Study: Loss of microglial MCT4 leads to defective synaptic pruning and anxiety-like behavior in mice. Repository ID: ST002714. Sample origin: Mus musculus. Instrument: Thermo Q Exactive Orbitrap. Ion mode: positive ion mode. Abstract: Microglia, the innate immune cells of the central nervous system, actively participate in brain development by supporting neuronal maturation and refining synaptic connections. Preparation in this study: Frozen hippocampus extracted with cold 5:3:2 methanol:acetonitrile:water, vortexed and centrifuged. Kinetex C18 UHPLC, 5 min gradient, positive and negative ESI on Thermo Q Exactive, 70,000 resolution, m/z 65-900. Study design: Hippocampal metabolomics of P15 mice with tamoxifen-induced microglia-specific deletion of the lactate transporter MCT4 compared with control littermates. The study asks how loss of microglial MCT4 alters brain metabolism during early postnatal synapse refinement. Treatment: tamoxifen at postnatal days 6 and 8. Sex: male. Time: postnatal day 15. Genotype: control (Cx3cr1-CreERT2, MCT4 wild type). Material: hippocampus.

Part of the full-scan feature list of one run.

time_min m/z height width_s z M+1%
0.02 371.036 3.8e4 12 - -
0.04 187.133 2.8e4 3 - -
0.04 133.975 9.2e4 7 - -
0.05 126.028 3.1e4 5 - -
0.05 142.967 3.0e4 2 - -
0.05 195.099 2.9e4 3 - -
0.05 318.887 2.6e4 3 - -
0.06 153.033 3.0e4 7 - -
0.06 98.060 3.8e4 7 - -
0.06 259.894 2.7e4 4 - -
0.07 212.001 3.4e4 9 - -
0.07 236.957 3.3e4 3 - -
0.07 199.076 3.2e4 7 - -
0.07 273.954 3.1e4 12 - -
0.07 181.029 3.0e4 3 - -
0.07 103.956 3.0e4 4 - -
0.07 127.982 3.0e4 3 - -
0.07 214.917 2.6e4 4 - -
0.07 127.972 2.6e4 5 - -
0.08 68.993 3.1e5 3 - -
0.08 113.968 1.5e5 13 - -
0.08 102.037 1.1e5 5 - -
0.08 141.964 5.3e4 1 - -
0.08 155.001 3.9e4 5 - -
0.08 110.027 3.4e4 7 - -
0.08 112.956 3.2e4 10 - -
0.08 139.999 3.2e4 3 - -
0.08 275.938 2.8e4 4 - -
0.08 209.154 2.5e4 4 - -
0.08 188.458 4.8e4 2 - -
0.08 106.992 3.7e4 14 - -
0.08 106.029 3.7e4 8 - -
0.08 234.170 2.9e4 4 - -
0.09 183.985 9.9e4 2 - -
0.09 113.036 4.2e4 1 - -
0.09 173.030 2.7e4 3 - -
0.10 97.040 2.8e4 5 - -
0.10 94.547 4.6e4 5 - -
0.10 104.532 4.4e4 12 - -
0.10 86.006 3.7e4 11 - -
0.10 139.497 2.3e4 2 - -
0.11 131.980 3.5e4 3 - -
0.11 227.128 3.0e4 2 - -
0.12 269.921 4.1e4 10 - -
0.12 187.964 3.5e4 3 - -
0.12 169.998 2.9e4 5 - -
0.13 141.965 4.2e4 8 - -
0.13 87.092 3.8e4 3 - -
0.13 133.927 3.1e4 5 - -
0.13 124.087 2.9e4 2 - -
0.14 183.985 1.0e5 2 - -
0.14 225.996 3.4e4 7 - -
0.14 225.131 2.8e4 2 - -
0.14 434.852 3.5e4 5 - -
0.14 111.055 3.4e4 2 - -
0.14 123.965 3.2e4 4 - -
0.14 126.028 2.9e4 2 - -
0.15 90.523 8.9e4 7 - -
0.15 113.036 3.9e4 3 - -
0.15 143.963 3.5e4 14 - -
0.15 235.960 3.4e4 4 - -
0.15 139.999 3.4e4 2 - -
0.15 214.918 3.3e4 2 - -
0.15 197.154 3.2e4 3 - -
0.15 307.083 3.1e4 3 - -
0.15 98.071 2.4e4 4 - -
0.16 117.935 3.5e4 4 - -
0.16 170.961 3.3e4 4 - -
0.17 181.015 3.4e4 5 - -
0.17 303.058 3.1e4 3 - -
0.17 164.067 2.8e4 6 - -
0.17 199.001 2.7e4 3 - -
0.17 187.960 2.3e4 6 - -
0.17 133.975 8.5e4 2 - -
0.17 111.023 5.1e4 1 - -
0.17 78.500 3.9e4 6 - -
0.17 272.919 3.9e4 4 - -
0.17 97.534 3.9e4 4 - -
0.17 122.097 3.0e4 10 - -
0.17 153.011 3.0e4 5 - -
0.17 318.887 2.7e4 3 - -
0.17 140.992 2.6e4 2 - -
0.18 102.037 1.1e5 11 - -
0.18 208.944 3.1e4 3 - -
0.18 83.086 3.1e4 5 - -
0.18 129.052 2.7e4 3 - -
0.18 222.504 2.2e4 2 - -
0.18 102.038 4.0e4 4 - -
0.19 211.132 3.9e4 12 - -
0.19 200.991 2.6e4 6 - -
0.19 169.009 2.5e4 4 - -
0.19 150.014 3.4e4 5 - -
0.19 348.071 3.2e4 5 - -
0.19 275.960 2.8e4 3 - -
0.20 89.002 4.2e4 4 - -
0.20 140.951 2.9e4 4 - -
0.20 98.060 2.7e4 12 - -
0.21 133.975 8.0e4 1 - -
0.21 169.998 4.1e4 7 - -
0.21 131.969 3.9e4 12 - -
0.21 72.045 3.3e4 2 - -
0.21 125.003 3.0e4 4 - -
0.21 227.164 2.9e4 5 - -
0.21 157.029 2.6e4 3 - -
0.21 68.993 3.3e5 11 - -
0.21 113.960 1.4e5 18 - -
0.21 154.984 1.3e5 8 - -
0.21 154.985 1.2e5 1 - -
0.21 119.025 3.9e4 5 - -
0.21 124.087 3.7e4 3 - -
0.21 138.991 3.5e4 12 - -
0.21 131.082 3.4e4 5 - -
0.21 187.964 3.4e4 6 - -
0.22 113.036 4.4e4 4 - -
0.22 118.032 3.8e4 15 - -
0.22 188.458 3.7e4 12 - -
0.22 127.112 3.7e4 12 - -
0.22 153.033 3.5e4 5 - -
0.22 118.065 2.6e4 2 - -
0.22 110.026 3.4e4 4 - -
0.22 189.980 3.0e4 3 - -
0.23 199.133 3.2e4 10 - -
0.23 78.500 3.0e4 2 - -
0.23 99.516 3.9e4 2 - -
0.24 111.023 6.2e4 2 - -
0.25 141.964 4.3e4 1 - -
0.25 167.982 3.3e4 6 - -
0.25 123.965 3.3e4 4 - -
0.25 151.983 3.2e4 6 - -
0.25 111.055 3.1e4 4 - -
0.25 112.509 3.4e4 3 - -
0.25 171.138 3.1e4 4 - -
0.25 97.029 3.0e4 2 - -
0.26 112.519 3.7e4 3 - -
0.26 111.023 6.1e4 4 - -
0.26 119.037 4.6e4 18 - -
0.26 131.979 4.5e4 6 - -
0.26 181.015 3.6e4 6 - -
0.26 129.959 3.4e4 4 - -
0.26 199.169 3.4e4 2 - -
0.26 434.852 3.3e4 4 - -
0.26 88.952 3.3e4 5 - -
0.27 141.964 4.1e4 3 - -
0.27 246.862 3.3e4 3 - -
0.27 228.232 2.9e4 4 - -
0.27 298.877 1.6e5 5 - -
0.27 133.975 8.6e4 5 - -
0.27 282.905 4.6e4 5 - -
0.27 98.961 4.1e4 5 - -
0.27 131.969 3.8e4 7 - -
0.27 195.099 3.4e4 11 - -
0.27 286.855 3.3e4 8 - -
0.27 201.018 3.3e4 2 - -
0.27 318.886 3.0e4 2 - -
0.27 103.532 2.8e4 2 - -
0.27 113.096 2.7e4 3 - -
0.27 124.087 2.7e4 2 - -
0.27 120.015 2.6e4 3 - -
0.27 181.029 2.5e4 4 - -
0.28 125.038 3.8e4 13 - -
0.29 249.970 4.7e4 15 - -
0.29 210.933 4.3e4 4 - -
0.29 173.078 3.8e4 25 - -
0.29 127.982 3.4e4 3 - -
0.29 110.009 3.4e4 5 - -
0.29 85.028 2.9e4 4 - -
0.29 235.960 2.8e4 1 - -
0.29 220.891 4.0e4 8 - -
0.29 213.185 3.8e4 16 - -
0.29 89.002 2.9e4 3 - -
0.29 140.991 2.8e4 3 - -
0.30 197.154 3.7e4 21 - -
0.30 348.070 3.4e4 12 - -
0.30 275.960 3.4e4 9 - -
0.30 144.024 3.2e4 15 - -
0.30 127.972 2.9e4 6 - -
0.30 150.014 2.6e4 2 - -
0.30 104.532 4.0e4 6 - -
0.30 151.076 3.3e4 4 - -
0.30 119.025 2.7e4 3 - -
0.31 154.984 1.3e5 4 - -
0.31 90.523 9.8e4 8 - -
0.31 112.520 5.3e4 2 - -
0.31 130.492 4.7e4 4 - -
0.31 168.010 4.6e4 13 - -
0.31 124.040 4.5e4 5 - -
0.31 94.547 4.1e4 14 - -
0.31 117.935 3.4e4 4 - -
0.31 100.513 3.3e4 4 - -
0.31 78.500 2.9e4 4 - -
0.31 187.133 2.9e4 7 - -
0.31 174.977 2.8e4 2 - -
0.31 222.504 2.7e4 3 - -
0.31 183.985 1.2e5 15 - -
0.31 141.964 4.5e4 4 - -
0.31 136.076 3.9e4 22 - -
0.31 111.538 3.7e4 3 - -
0.31 157.029 3.5e4 2 - -
0.31 299.913 2.7e4 3 - -
0.31 153.128 2.6e4 2 - -
0.31 133.979 2.2e4 3 - -
0.32 68.993 2.8e5 3 - -
0.33 133.975 7.3e4 3 - -
0.33 323.888 3.3e4 6 - -
0.33 151.983 3.4e4 3 - -
0.33 158.081 2.5e4 3 - -
0.34 97.534 3.1e4 3 - -
0.34 132.066 3.9e4 3 - -
0.34 171.138 3.3e4 5 - -
0.35 225.131 3.6e4 11 - -
0.35 106.992 3.4e4 2 - -
0.35 199.169 3.0e4 7 - -
0.35 138.055 2.9e4 8 - -
0.35 85.028 2.9e4 4 - -
0.35 83.086 2.7e4 3 - -
0.35 303.884 1.8e4 3 - -
0.36 110.027 3.5e4 9 - -
0.37 111.023 6.3e4 4 - -
0.37 182.978 9.4e4 12 - -
0.37 94.521 3.2e4 3 - -
0.37 211.169 2.8e4 3 - -
0.37 100.112 2.2e4 3 - -
0.38 200.991 2.7e4 4 - -
0.38 141.964 4.1e4 3 - -
0.38 143.107 3.8e4 22 - -
0.38 269.247 3.0e4 7 - -
0.38 307.083 2.9e4 4 - -
0.39 133.975 7.8e4 4 - -
0.39 124.059 5.0e4 23 - -
0.39 129.959 3.9e4 14 - -
0.39 118.032 3.9e4 10 - -
0.39 72.009 3.7e4 13 - -
0.39 135.946 3.4e4 10 - -
0.39 153.128 3.1e4 3 - -
0.39 151.112 2.7e4 3 - -
0.39 111.044 2.7e4 3 - -
0.39 131.011 2.7e4 3 - -
0.39 154.984 1.3e5 10 - -
0.39 226.951 1.0e5 7 - -
0.39 296.971 4.5e4 2 - -
0.39 131.979 4.4e4 8 - -
0.39 145.990 4.2e4 26 - -
0.39 125.003 4.2e4 18 - -
0.39 131.082 4.1e4 7 - -
0.39 138.986 4.0e4 22 - -
0.39 117.970 3.9e4 7 - -
0.39 167.020 3.6e4 3 - -
0.39 155.001 3.4e4 4 - -
0.39 110.009 3.2e4 2 - -
0.39 259.894 3.0e4 3 - -
0.39 158.154 2.8e4 2 - -
0.39 215.016 2.7e4 3 - -
0.40 104.107 5.4e4 4 - -
0.40 88.525 4.9e4 21 - -
0.40 87.055 4.0e4 4 - -
0.40 187.964 3.8e4 11 - -
0.40 124.087 3.7e4 3 - -
0.40 72.045 3.5e4 7 - -
0.40 119.025 3.5e4 3 - -
0.40 199.076 3.1e4 7 - -
0.40 142.991 2.9e4 3 - -
0.40 145.086 2.6e4 3 - -
0.42 111.023 5.7e4 6 - -
0.42 94.521 3.7e4 9 - -
0.42 120.015 3.7e4 3 - -
0.42 161.974 2.8e4 3 - -
0.42 185.154 2.6e4 7 - -
0.43 100.039 3.6e4 3 - -
0.43 125.038 3.4e4 4 - -
0.43 159.976 3.1e4 3 - -
0.43 126.028 3.0e4 4 - -
0.43 273.955 3.0e4 5 - -
0.43 227.128 2.9e4 10 - -
0.43 193.122 2.8e4 6 - -
0.43 98.961 2.8e4 5 - -
0.43 72.937 2.8e5 18 - -
0.43 157.122 3.9e4 7 - -
0.43 88.952 3.1e4 3 - -
0.43 127.972 2.9e4 2 - -
0.43 139.999 2.8e4 5 - -
0.43 267.268 2.4e4 2 - -
0.44 68.993 3.1e5 5 - -
0.44 184.990 7.0e4 3 - -
0.44 113.036 6.0e4 17 - -
0.44 296.971 4.8e4 6 - -
0.44 106.029 4.2e4 6 - -
0.44 122.097 3.6e4 7 - -
0.44 170.961 3.4e4 2 - -
0.44 117.935 3.4e4 4 - -
0.44 130.492 3.1e4 5 - -
0.44 200.991 3.1e4 2 - -
0.44 181.015 3.0e4 2 - -
0.45 111.541 2.1e5 17 - -
0.45 371.036 3.7e4 13 - -
0.45 112.956 3.6e4 12 - -
0.45 213.185 3.1e4 3 - -
0.46 104.532 4.2e4 7 - -
0.46 318.887 3.9e4 11 - -
0.46 132.066 3.2e4 7 - -
0.46 240.032 2.9e4 3 - -
0.46 116.107 2.4e4 4 - -
0.47 113.960 1.3e5 4 - -
0.47 133.975 9.1e4 5 - -
0.47 382.837 5.9e4 6 - -
0.47 282.905 4.2e4 12 - -
0.47 226.016 4.1e4 16 - -
0.47 143.963 3.7e4 8 - -
0.47 211.132 3.7e4 8 - -
0.47 112.510 3.4e4 10 - -
0.47 199.076 3.4e4 4 - -
0.47 153.033 3.3e4 8 - -
0.47 188.458 3.3e4 6 - -
0.47 131.997 2.5e4 3 - -
0.48 182.977 1.1e5 8 - -
0.48 366.865 8.8e4 34 - -
0.48 154.999 5.7e4 15 - -
0.48 112.519 5.1e4 3 - -
0.48 100.029 4.6e4 3 - -
0.48 97.040 4.0e4 4 - -
0.48 195.099 3.7e4 5 - -
0.48 169.998 3.6e4 13 - -
0.48 168.010 3.5e4 12 - -
0.48 150.014 3.4e4 8 - -
0.48 78.500 3.4e4 3 - -
0.48 141.051 3.4e4 5 - -
0.48 211.169 3.3e4 9 - -
0.48 130.050 3.0e4 4 - -
0.48 142.086 3.0e4 3 - -
0.48 122.060 3.0e4 4 - -
0.48 139.497 2.8e4 7 - -
0.48 187.960 2.8e4 3 - -
0.48 100.112 2.7e4 5 - -
0.48 267.902 2.6e4 2 - -
0.48 141.953 5.7e4 3 - -
0.48 183.982 4.9e4 8 - -
0.48 199.133 3.8e4 13 - -
0.48 235.960 3.0e4 4 - -
0.49 199.169 4.2e4 2 - -
0.49 208.944 3.4e4 9 - -
0.50 181.084 4.9e4 17 - -
0.50 234.170 4.1e4 2 - -
0.50 131.969 4.0e4 4 - -
0.50 157.029 3.5e4 5 - -
0.50 100.039 3.5e4 5 - -
0.50 97.534 3.0e4 7 - -
0.50 131.082 3.5e4 2 - -
0.50 224.996 2.5e4 2 - -
0.51 182.978 1.1e5 8 - -
0.51 85.028 3.3e4 4 - -
0.51 111.055 3.2e4 3 - -
0.51 225.132 2.8e4 3 - -
0.51 126.028 2.7e4 2 - -
0.51 110.023 1.3e5 4 - -
0.51 113.970 4.0e4 2 - -
0.51 391.284 3.6e4 5 - -
0.52 213.185 3.8e4 5 - -
0.52 123.965 3.2e4 3 - -
0.52 133.927 2.7e4 2 - -
0.53 106.992 4.2e4 5 - -
0.53 212.000 4.2e4 21 - -
0.55 68.993 3.4e5 6 - -
0.55 166.991 4.3e4 2 - -
0.55 288.891 4.2e4 7 - -
0.55 116.524 3.9e4 2 - -
0.55 112.956 3.6e4 2 - -
0.55 305.148 4.4e5 3 - -
0.55 267.143 3.6e5 3 1 11
0.55 85.590 1.9e5 2 - -
0.55 307.144 1.9e5 3 - -
0.55 204.220 1.5e5 2 - -
0.55 225.205 1.4e5 2 - -
0.55 303.148 1.2e5 3 - -
0.55 334.175 7.9e4 2 - -
0.55 141.965 5.2e4 6 - -
0.55 259.142 4.9e4 2 - -
0.55 170.961 3.9e4 6 - -
0.55 318.887 3.9e4 2 - -
0.55 300.920 3.5e4 3 - -
0.55 88.952 3.0e4 3 - -
0.56 71.073 5.5e5 2 - -
0.56 102.617 2.9e5 2 - -
0.56 112.520 6.9e4 4 - -
0.56 79.586 1.5e5 3 - -
0.56 78.501 3.7e4 2 - -
0.57 77.999 6.8e5 5 - -
0.57 328.915 4.3e5 8 1 9
0.57 246.090 2.5e5 1 - -
0.57 154.997 1.8e5 15 - -
0.57 147.163 1.7e5 3 - -
0.57 154.984 1.5e5 6 - -
0.57 168.147 1.5e5 1 - -
0.57 133.975 1.3e5 5 - -
0.57 182.977 1.2e5 7 - -
0.57 187.192 1.0e5 1 - -
0.57 314.850 1.0e5 4 - -
0.57 182.979 7.9e4 2 - -
0.57 75.092 7.2e4 1 - -
0.57 285.893 7.1e4 12 - -
0.57 266.148 6.9e4 2 - -
0.57 180.160 6.5e4 12 - -
